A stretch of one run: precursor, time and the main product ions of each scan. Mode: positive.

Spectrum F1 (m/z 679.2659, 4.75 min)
> 264.172 5
> 269.736 5
> 295.044 5
> 318.026 5
> 337.104 52
> 365.137 100
> 366.134 9
> 366.155 11
> 598.140 4
> 663.433 4

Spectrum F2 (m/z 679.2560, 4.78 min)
> 181.084 5
> 272.956 5
> 337.105 43
> 338.110 10
> 363.215 7
> 365.138 100
> 366.142 30
> 367.129 7
> 417.217 6
> 507.230 5

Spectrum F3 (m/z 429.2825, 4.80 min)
> 159.011 7
> 183.102 7
> 289.184 9
> 331.188 8
> 370.155 8
> 371.263 8
> 384.193 9
> 389.206 9
> 407.060 15
> 429.281 100

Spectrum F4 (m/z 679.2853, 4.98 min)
> 140.122 4
> 336.735 4
> 337.040 5
> 337.104 41
> 338.106 12
> 339.108 6
> 365.136 100
> 366.139 18
> 441.269 5
> 513.517 4

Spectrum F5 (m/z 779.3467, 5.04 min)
> 164.934 5
> 329.182 4
> 365.138 8
> 433.167 4
> 437.193 100
> 438.194 13
> 439.200 11
> 475.157 4
> 479.841 3
> 630.259 4

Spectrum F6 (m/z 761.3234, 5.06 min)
> 225.107 18
> 241.134 40
> 271.143 14
> 297.124 15
> 299.140 83
> 300.143 18
> 475.169 100
> 476.175 41
> 477.172 21
> 583.255 15

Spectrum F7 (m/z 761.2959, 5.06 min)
> 241.138 13
> 297.126 12
> 299.140 77
> 300.141 10
> 475.171 100
> 476.177 22
> 504.879 7
> 583.254 18
> 700.923 7
> 761.296 10

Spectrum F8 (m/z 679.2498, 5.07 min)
> 245.119 4
> 256.112 4
> 309.125 4
> 337.105 20
> 338.107 10
> 339.116 4
> 339.148 4
> 365.136 100
> 366.145 9
> 405.130 4

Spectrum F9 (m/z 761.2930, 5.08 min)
> 225.098 10
> 241.133 11
> 299.135 81
> 300.136 25
> 397.164 7
> 475.174 100
> 476.164 16
> 583.254 11
> 584.270 11
> 585.245 8

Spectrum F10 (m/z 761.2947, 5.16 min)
> 213.137 8
> 225.099 11
> 241.126 7
> 299.139 66
> 300.144 23
> 445.230 7
> 457.179 10
> 475.169 100
> 476.177 32
> 761.298 7

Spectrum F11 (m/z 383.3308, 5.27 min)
> 95.086 11
> 127.114 11
> 135.117 18
> 147.115 13
> 159.119 12
> 161.133 11
> 175.151 12
> 297.255 11
> 365.320 22
> 383.332 100

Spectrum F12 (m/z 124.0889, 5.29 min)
> 83.060 9
> 101.016 4
> 106.991 6
> 124.087 100

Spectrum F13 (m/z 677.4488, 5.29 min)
> 95.014 5
> 251.136 7
> 337.106 46
> 338.108 11
> 365.058 5
> 365.083 7
> 365.139 100
> 366.142 17
> 620.482 5
> 677.447 42

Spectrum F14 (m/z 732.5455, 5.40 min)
> 117.093 50
> 136.006 24
> 140.070 20
> 184.073 39
> 231.154 22
> 283.000 21
> 570.419 24
> 659.026 21
> 672.249 39
> 732.549 100

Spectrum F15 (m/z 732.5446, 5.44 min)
> 117.090 29
> 180.026 29
> 184.048 34
> 184.070 100
> 327.842 31
> 387.244 33
> 472.897 36
> 533.489 39
> 536.072 30
> 557.989 58

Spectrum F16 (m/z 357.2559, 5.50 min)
> 114.093 44
> 117.026 38
> 122.010 40
> 134.930 42
> 163.074 100
> 209.144 51
> 329.081 38
> 338.665 49
> 354.121 40
> 355.280 77

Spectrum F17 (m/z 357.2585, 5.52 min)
> 111.078 3
> 162.000 4
> 163.075 23
> 164.077 4
> 275.153 3
> 303.192 3
> 308.982 3
> 348.879 3
> 355.283 9
> 357.260 100

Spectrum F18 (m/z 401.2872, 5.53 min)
> 82.946 5
> 133.060 12
> 245.074 5
> 254.897 5
> 282.149 5
> 340.687 6
> 367.281 6
> 399.079 11
> 399.304 45
> 401.288 100

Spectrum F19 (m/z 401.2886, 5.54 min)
> 97.033 9
> 105.034 7
> 133.060 13
> 144.063 9
> 149.059 10
> 357.009 11
> 399.053 9
> 399.084 11
> 399.309 29
> 401.288 100

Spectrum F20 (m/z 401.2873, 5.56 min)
> 133.060 19
> 137.062 7
> 257.170 7
> 357.004 7
> 376.997 12
> 382.010 7
> 382.978 8
> 399.083 7
> 399.317 35
> 401.285 100

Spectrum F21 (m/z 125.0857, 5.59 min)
> 83.061 100
> 84.960 53
> 97.075 63
> 102.969 67
> 120.984 72

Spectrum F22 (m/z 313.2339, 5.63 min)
> 105.032 4
> 149.016 2
> 149.059 100
> 150.063 11
> 188.045 2
> 231.146 3
> 255.232 2
> 289.135 3
> 311.192 3
> 313.234 21

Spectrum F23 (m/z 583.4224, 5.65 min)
> 293.178 8
> 294.172 7
> 311.191 39
> 312.200 22
> 329.199 61
> 330.205 14
> 337.105 6
> 338.113 6
> 347.209 51
> 583.424 100

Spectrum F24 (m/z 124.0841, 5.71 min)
> 84.038 2
> 88.019 3
> 99.945 3
> 124.087 100

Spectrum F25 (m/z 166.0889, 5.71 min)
> 84.042 6
> 84.959 21
> 124.087 100
> 125.063 5
> 148.089 17

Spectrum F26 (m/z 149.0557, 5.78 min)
> 105.033 27
> 121.065 2
> 124.967 5
> 127.098 4
> 130.088 3
> 133.077 3
> 149.059 100

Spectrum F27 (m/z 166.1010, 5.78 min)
> 84.959 41
> 107.060 8
> 108.064 9
> 124.087 100
> 125.069 5
> 133.975 6
> 134.027 8
> 143.996 22
> 148.088 6
> 162.006 21

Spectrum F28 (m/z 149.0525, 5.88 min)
> 105.034 100
> 121.102 10
> 121.958 11
> 126.972 12
> 132.121 14

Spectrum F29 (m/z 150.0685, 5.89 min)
> 105.035 100
> 106.039 49
> 133.038 16

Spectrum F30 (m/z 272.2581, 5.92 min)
> 85.028 10
> 86.097 11
> 137.130 9
> 157.125 12
> 184.077 11
> 215.963 9
> 231.148 9
> 246.994 9
> 252.162 11
> 272.257 100

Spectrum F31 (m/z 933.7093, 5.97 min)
> 319.194 8
> 337.206 46
> 338.210 8
> 343.222 13
> 355.216 90
> 356.217 16
> 373.226 9
> 635.456 100
> 636.460 44
> 637.463 8

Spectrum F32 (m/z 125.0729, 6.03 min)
> 84.054 29
> 84.959 100
> 102.969 53

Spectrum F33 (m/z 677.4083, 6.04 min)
> 197.105 5
> 293.015 5
> 336.054 5
> 337.105 80
> 365.136 100
> 366.139 14
> 482.284 5
> 483.770 5
> 631.410 8
> 677.410 64

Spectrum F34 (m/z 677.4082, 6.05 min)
> 89.061 7
> 337.105 32
> 338.107 7
> 365.077 7
> 365.137 100
> 366.143 15
> 476.778 7
> 573.346 7
> 631.410 7
> 677.408 61

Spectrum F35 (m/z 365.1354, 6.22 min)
> 113.061 2
> 159.044 3
> 191.066 2
> 249.073 3
> 257.131 2
> 285.128 3
> 304.152 3
> 317.673 2
> 329.262 2
> 365.135 100

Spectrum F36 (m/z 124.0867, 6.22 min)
> 83.063 2
> 107.059 3
> 124.086 100

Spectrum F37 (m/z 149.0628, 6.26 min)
> 77.039 6
> 88.075 6
> 105.019 6
> 105.035 16
> 106.039 10
> 149.061 100

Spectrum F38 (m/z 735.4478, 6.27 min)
> 166.056 9
> 184.072 23
> 227.116 11
> 266.865 10
> 303.024 9
> 337.099 14
> 426.194 10
> 592.549 9
> 689.426 13
> 735.456 100

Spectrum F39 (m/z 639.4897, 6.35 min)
> 321.211 17
> 337.105 43
> 339.219 87
> 340.225 11
> 345.243 8
> 357.231 73
> 358.235 12
> 375.243 30
> 376.246 9
> 639.488 100

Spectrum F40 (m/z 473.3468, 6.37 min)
> 83.087 7
> 175.143 6
> 322.717 8
> 339.221 8
> 345.248 12
> 441.305 6
> 471.270 6
> 471.319 7
> 471.375 7
> 473.346 100

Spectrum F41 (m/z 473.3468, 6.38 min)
> 183.096 10
> 212.160 13
> 288.298 16
> 324.160 8
> 343.215 8
> 345.230 9
> 375.242 12
> 433.237 9
> 450.996 8
> 473.348 100

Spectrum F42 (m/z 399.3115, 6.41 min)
> 85.031 73
> 95.085 11
> 338.100 13
> 341.267 22
> 367.015 13
> 376.211 11
> 379.764 11
> 381.995 18
> 397.303 12
> 399.306 100

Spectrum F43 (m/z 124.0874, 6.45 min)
> 83.065 3
> 84.959 2
> 124.086 100

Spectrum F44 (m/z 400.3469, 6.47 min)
> 85.028 25
> 111.090 5
> 111.113 4
> 117.091 3
> 144.101 5
> 149.061 4
> 170.974 4
> 220.038 3
> 398.325 7
> 400.345 100

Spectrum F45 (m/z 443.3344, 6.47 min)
> 115.077 10
> 137.129 9
> 163.137 10
> 165.092 14
> 215.177 17
> 223.104 10
> 229.196 12
> 423.364 24
> 441.347 13
> 443.332 100

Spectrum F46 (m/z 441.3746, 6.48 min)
> 93.069 29
> 176.147 24
> 177.163 26
> 182.082 49
> 203.182 26
> 423.365 49
> 424.365 35
> 439.295 29
> 439.367 26
> 441.378 100

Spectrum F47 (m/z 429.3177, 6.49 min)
> 85.028 20
> 122.032 6
> 137.139 7
> 149.098 7
> 202.091 8
> 258.203 6
> 301.161 6
> 426.358 22
> 427.354 11
> 429.321 100

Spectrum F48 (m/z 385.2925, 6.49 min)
> 137.064 6
> 143.086 10
> 177.023 8
> 268.115 7
> 275.305 13
> 350.131 7
> 370.049 9
> 373.230 6
> 383.168 8
> 385.289 100

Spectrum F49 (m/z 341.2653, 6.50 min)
> 137.097 7
> 163.073 31
> 164.083 9
> 205.126 9
> 283.166 7
> 298.954 8
> 299.680 8
> 302.143 7
> 339.115 48
> 341.267 100

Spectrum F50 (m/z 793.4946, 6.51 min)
> 184.072 7
> 231.068 7
> 337.102 10
> 670.366 7
> 747.484 10
> 789.539 10
> 789.627 8
> 790.537 7
> 790.614 8
> 793.494 100

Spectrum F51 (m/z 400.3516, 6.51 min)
> 85.029 100
> 115.962 14
> 144.105 13
> 180.006 14
> 182.973 14
> 341.263 16
> 349.104 13
> 356.999 14
> 382.007 14
> 398.336 17

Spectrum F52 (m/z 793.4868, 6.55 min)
> 111.074 8
> 184.075 13
> 262.885 9
> 273.173 9
> 286.985 15
> 467.212 8
> 611.197 9
> 747.487 12
> 790.622 10
> 793.494 100

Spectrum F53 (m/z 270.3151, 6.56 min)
> 79.053 9
> 83.025 6
> 124.083 8
> 135.123 7
> 209.078 7
> 230.141 10
> 241.185 6
> 243.136 7
> 264.034 7
> 270.319 100

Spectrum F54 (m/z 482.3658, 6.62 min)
> 104.107 40
> 124.087 9
> 124.998 28
> 137.098 9
> 237.124 10
> 337.099 15
> 341.307 36
> 426.021 10
> 480.346 45
> 482.359 100

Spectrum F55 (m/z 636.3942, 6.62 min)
> 187.122 7
> 277.098 7
> 337.105 100
> 338.111 19
> 339.101 13
> 406.775 9
> 443.278 8
> 486.030 7
> 543.264 7
> 634.376 10

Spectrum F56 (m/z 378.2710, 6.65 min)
> 85.101 33
> 107.084 32
> 163.149 39
> 232.044 46
> 287.255 52
> 321.197 33
> 338.190 33
> 338.408 33
> 349.138 46
> 378.273 100

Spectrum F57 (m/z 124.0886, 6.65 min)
> 84.068 3
> 124.087 100

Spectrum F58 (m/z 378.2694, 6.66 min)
> 77.006 17
> 99.118 12
> 137.093 17
> 195.124 29
> 233.097 16
> 263.046 14
> 280.142 11
> 327.658 13
> 363.318 11
> 378.271 100

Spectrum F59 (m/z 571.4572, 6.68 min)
> 89.062 29
> 131.090 17
> 133.088 48
> 177.116 24
> 313.273 40
> 315.105 19
> 371.229 100
> 372.234 27
> 467.103 17
> 571.459 38

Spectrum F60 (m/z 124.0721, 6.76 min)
> 83.061 100
> 84.043 45
> 84.058 39
> 107.060 51

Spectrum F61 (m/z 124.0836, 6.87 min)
> 83.062 1
> 107.055 2
> 116.974 1
> 124.087 100

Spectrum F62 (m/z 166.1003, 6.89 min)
> 84.960 6
> 120.087 7
> 121.063 5
> 123.104 5
> 124.042 6
> 124.088 60
> 125.074 8
> 148.085 24
> 149.056 8
> 166.097 100

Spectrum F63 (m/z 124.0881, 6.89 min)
> 79.055 2
> 82.065 2
> 83.062 1
> 99.949 2
> 124.087 100

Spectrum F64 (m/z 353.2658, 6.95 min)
> 112.021 3
> 189.006 4
> 243.164 5
> 329.203 5
> 331.206 3
> 331.307 7
> 335.282 5
> 351.106 4
> 351.188 6
> 353.266 100

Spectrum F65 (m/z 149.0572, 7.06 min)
> 88.955 3
> 98.975 3
> 105.033 17
> 132.078 3
> 149.060 100

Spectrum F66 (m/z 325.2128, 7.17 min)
> 81.068 6
> 111.113 8
> 165.166 6
> 212.170 7
> 221.102 6
> 245.229 6
> 282.063 7
> 282.247 9
> 285.283 6
> 325.210 100

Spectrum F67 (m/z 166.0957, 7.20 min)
> 80.948 6
> 83.062 6
> 84.961 6
> 107.048 8
> 121.101 6
> 124.087 100
> 125.073 17
> 143.999 5
> 148.089 9
> 166.099 90

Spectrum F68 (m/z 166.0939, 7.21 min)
> 83.061 6
> 84.049 6
> 84.960 6
> 107.967 6
> 115.966 8
> 124.088 100
> 125.081 15
> 148.089 9
> 151.012 7
> 166.097 99

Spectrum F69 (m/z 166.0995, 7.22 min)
> 124.087 100
> 125.071 10
> 148.084 9
> 148.116 4
> 149.072 14
> 152.139 6
> 162.008 4
> 166.096 62

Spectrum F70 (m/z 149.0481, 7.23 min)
> 105.033 100
> 121.077 16

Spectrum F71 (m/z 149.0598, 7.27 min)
> 95.051 8
> 105.035 38
> 149.060 100

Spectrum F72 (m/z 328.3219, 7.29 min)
> 135.083 8
> 149.062 10
> 181.086 12
> 183.068 9
> 207.121 10
> 283.071 7
> 310.319 12
> 312.255 7
> 326.208 10
> 328.320 100

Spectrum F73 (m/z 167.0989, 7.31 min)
> 84.959 7
> 124.086 100
> 125.076 10
> 125.091 12
> 131.050 4
> 151.075 6
> 167.099 19

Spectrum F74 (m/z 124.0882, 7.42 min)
> 83.060 1
> 124.088 100

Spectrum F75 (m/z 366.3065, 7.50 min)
> 159.028 100
> 165.126 59
> 168.037 41
> 234.813 69
> 235.124 55
> 247.098 59
> 259.008 57
> 291.162 49
> 301.211 47
> 366.303 71

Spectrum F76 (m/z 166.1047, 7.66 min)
> 83.062 7
> 84.047 9
> 107.060 11
> 108.011 8
> 108.999 9
> 122.060 7
> 124.088 100
> 125.090 7
> 126.054 9
> 148.082 13

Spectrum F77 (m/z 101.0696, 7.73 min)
> 99.006 5
> 101.071 100

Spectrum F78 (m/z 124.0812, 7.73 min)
> 83.049 77
> 84.056 100
> 115.962 55

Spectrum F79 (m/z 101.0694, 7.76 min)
> 83.082 5
> 101.072 100

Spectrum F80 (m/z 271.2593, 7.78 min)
> 85.101 42
> 125.141 25
> 135.000 22
> 149.106 18
> 197.088 18
> 199.040 16
> 229.124 26
> 230.145 100
> 254.249 23
> 269.109 14

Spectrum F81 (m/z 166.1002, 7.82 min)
> 83.064 6
> 84.045 8
> 95.048 2
> 124.056 3
> 124.088 100
> 125.075 11
> 125.099 3
> 126.088 4
> 148.088 6
> 166.100 88

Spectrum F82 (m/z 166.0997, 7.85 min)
> 80.947 3
> 96.053 3
> 114.085 5
> 120.083 3
> 124.087 64
> 125.071 7
> 125.090 6
> 166.100 100

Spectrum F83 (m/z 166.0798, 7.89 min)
> 83.063 5
> 84.959 6
> 107.064 6
> 108.011 6
> 120.081 15
> 123.095 9
> 124.087 100
> 124.110 5
> 125.090 13
> 149.110 6

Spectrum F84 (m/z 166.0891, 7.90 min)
> 81.046 2
> 82.940 3
> 120.080 2
> 121.977 4
> 124.087 100
> 125.071 9
> 127.085 3
> 148.084 7
> 149.084 3
> 150.064 3

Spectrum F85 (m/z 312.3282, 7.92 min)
> 105.031 3
> 149.061 19
> 150.061 2
> 153.126 2
> 156.076 3
> 199.160 2
> 254.980 2
> 270.282 6
> 310.317 4
> 312.330 100

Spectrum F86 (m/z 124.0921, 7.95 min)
> 83.061 100
> 95.086 22
> 107.059 17
> 116.971 31

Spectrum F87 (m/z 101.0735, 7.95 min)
> 83.086 12
> 101.071 100

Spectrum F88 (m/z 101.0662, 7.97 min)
> 83.088 100

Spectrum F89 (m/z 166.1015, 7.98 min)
> 80.948 4
> 84.044 6
> 96.080 4
> 107.065 5
> 122.045 4
> 124.088 90
> 125.077 4
> 148.074 5
> 149.068 4
> 166.099 100

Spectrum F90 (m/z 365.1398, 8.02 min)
> 90.978 2
> 133.005 1
> 137.094 1
> 158.948 1
> 210.184 1
> 226.953 1
> 243.100 2
> 359.253 1
> 363.176 1
> 365.139 100

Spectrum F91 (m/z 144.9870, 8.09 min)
> 85.042 5
> 99.044 5
> 102.069 3
> 104.021 3
> 104.047 6
> 121.968 100
> 123.963 3
> 131.964 14
> 133.962 5
> 144.985 35

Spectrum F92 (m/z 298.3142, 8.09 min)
> 90.976 11
> 140.965 6
> 185.043 7
> 213.122 6
> 252.876 14
> 256.191 7
> 256.263 8
> 267.162 6
> 282.287 7
> 298.313 100

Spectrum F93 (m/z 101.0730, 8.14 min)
> 89.004 10
> 98.006 12
> 101.072 100

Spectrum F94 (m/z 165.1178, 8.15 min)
> 81.041 5
> 83.063 5
> 107.061 21
> 124.089 100
> 125.071 12
> 125.090 4
> 126.075 4
> 148.058 5
> 149.068 3
> 165.115 25

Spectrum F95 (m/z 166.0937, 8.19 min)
> 84.047 3
> 120.086 2
> 123.092 3
> 124.089 100
> 125.072 6
> 125.089 7
> 126.069 2
> 142.969 6
> 148.087 17
> 150.067 3

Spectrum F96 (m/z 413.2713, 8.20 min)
> 80.950 11
> 109.103 8
> 127.077 7
> 200.084 6
> 218.919 8
> 234.015 8
> 301.147 8
> 325.853 7
> 411.358 7
> 413.271 100

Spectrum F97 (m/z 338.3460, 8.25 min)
> 81.071 8
> 97.104 8
> 114.091 4
> 125.130 4
> 142.128 4
> 198.191 6
> 303.303 4
> 321.316 11
> 322.325 9
> 338.347 100

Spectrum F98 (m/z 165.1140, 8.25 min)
> 83.060 15
> 107.062 18
> 119.959 4
> 124.056 5
> 124.089 100
> 125.082 6
> 147.098 8
> 148.088 12
> 150.056 4
> 165.115 81

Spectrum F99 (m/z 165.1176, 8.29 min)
> 81.042 10
> 83.065 23
> 107.066 34
> 119.979 11
> 124.056 17
> 124.088 98
> 125.086 20
> 147.059 14
> 148.089 58
> 165.114 100

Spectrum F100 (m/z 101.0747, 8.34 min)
> 83.086 9
> 101.071 100

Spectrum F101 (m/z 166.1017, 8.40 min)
> 80.952 2
> 81.048 2
> 83.061 5
> 108.068 3
> 124.089 100
> 125.088 6
> 148.089 7
> 150.012 3
> 150.066 3
> 166.100 79

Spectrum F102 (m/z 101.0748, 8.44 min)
> 83.085 4
> 101.072 100

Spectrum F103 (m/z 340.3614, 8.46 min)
> 88.076 5
> 105.034 6
> 163.081 9
> 253.150 4
> 278.842 5
> 321.796 4
> 337.109 6
> 338.112 100
> 338.348 6
> 340.362 86

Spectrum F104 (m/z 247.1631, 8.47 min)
> 123.091 3
> 124.087 100
> 125.073 4
> 125.088 4
> 166.122 4
> 171.975 3
> 189.101 3
> 205.113 5
> 206.155 5
> 245.091 4

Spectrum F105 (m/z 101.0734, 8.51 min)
> 83.083 2
> 89.002 4
> 101.071 100

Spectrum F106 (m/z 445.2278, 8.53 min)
> 177.053 10
> 216.921 11
> 309.003 11
> 313.756 13
> 399.211 12
> 400.242 13
> 442.329 13
> 443.215 12
> 443.264 12
> 443.326 100

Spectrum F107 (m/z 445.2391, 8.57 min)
> 131.088 11
> 142.078 13
> 184.888 9
> 218.917 9
> 221.984 9
> 280.846 10
> 383.186 10
> 443.209 9
> 443.334 56
> 445.239 100

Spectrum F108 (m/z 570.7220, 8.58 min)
> 162.905 9
> 244.166 8
> 253.873 10
> 256.161 9
> 295.890 8
> 327.244 8
> 447.317 9
> 506.001 8
> 568.622 10
> 570.717 100

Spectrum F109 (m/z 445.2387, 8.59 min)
> 82.914 7
> 158.955 7
> 216.917 8
> 222.978 7
> 288.763 9
> 364.158 9
> 402.742 7
> 443.170 12
> 443.335 85
> 445.241 100

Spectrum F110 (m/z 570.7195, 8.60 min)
> 117.084 8
> 169.031 6
> 186.122 6
> 251.163 6
> 256.120 8
> 346.786 6
> 349.271 7
> 433.935 6
> 525.350 6
> 570.719 100

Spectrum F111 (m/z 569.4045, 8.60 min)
> 186.127 100
> 283.280 51
> 305.017 44
> 337.105 79
> 337.130 50
> 375.724 46
> 389.902 48
> 516.441 46
> 540.223 52
> 566.567 67

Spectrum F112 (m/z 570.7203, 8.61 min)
> 81.032 12
> 117.089 8
> 233.018 8
> 244.165 7
> 247.832 7
> 274.907 7
> 300.284 10
> 337.103 7
> 568.373 7
> 570.720 100

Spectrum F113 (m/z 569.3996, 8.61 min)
> 117.090 100
> 133.085 57
> 157.120 47
> 186.129 93
> 215.141 87
> 226.949 67
> 233.177 42
> 291.230 51
> 458.297 55
> 567.377 51

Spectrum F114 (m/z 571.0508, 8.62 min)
> 81.033 6
> 99.085 5
> 133.083 5
> 184.889 7
> 186.121 5
> 216.176 5
> 216.916 5
> 267.177 20
> 291.221 8
> 571.053 100

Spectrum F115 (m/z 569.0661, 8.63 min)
> 117.085 71
> 118.093 35
> 175.129 100
> 184.891 53
> 226.949 82
> 244.158 59
> 247.830 42
> 283.282 45
> 291.218 36
> 554.369 46

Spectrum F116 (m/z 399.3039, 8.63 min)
> 96.091 11
> 131.063 11
> 135.002 8
> 184.886 8
> 195.085 9
> 251.020 9
> 311.835 12
> 329.158 12
> 337.150 8
> 399.306 100

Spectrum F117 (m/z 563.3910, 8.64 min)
> 117.089 15
> 169.036 16
> 170.035 13
> 226.957 14
> 282.275 41
> 560.375 29
> 560.518 13
> 561.259 15
> 561.321 100
> 561.408 16

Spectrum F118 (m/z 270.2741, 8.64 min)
> 95.059 35
> 158.071 29
> 172.085 53
> 175.059 31
> 189.114 32
> 202.115 29
> 229.047 34
> 230.140 100
> 231.122 77
> 241.130 41

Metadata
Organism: Homo sapiens
Acquired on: impact
Clinical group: healthy
Material: feces
Extract: ethanol-water (9:1)
Method: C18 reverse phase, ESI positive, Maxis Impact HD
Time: day 2
Project: Malawi Legume Study
Accession: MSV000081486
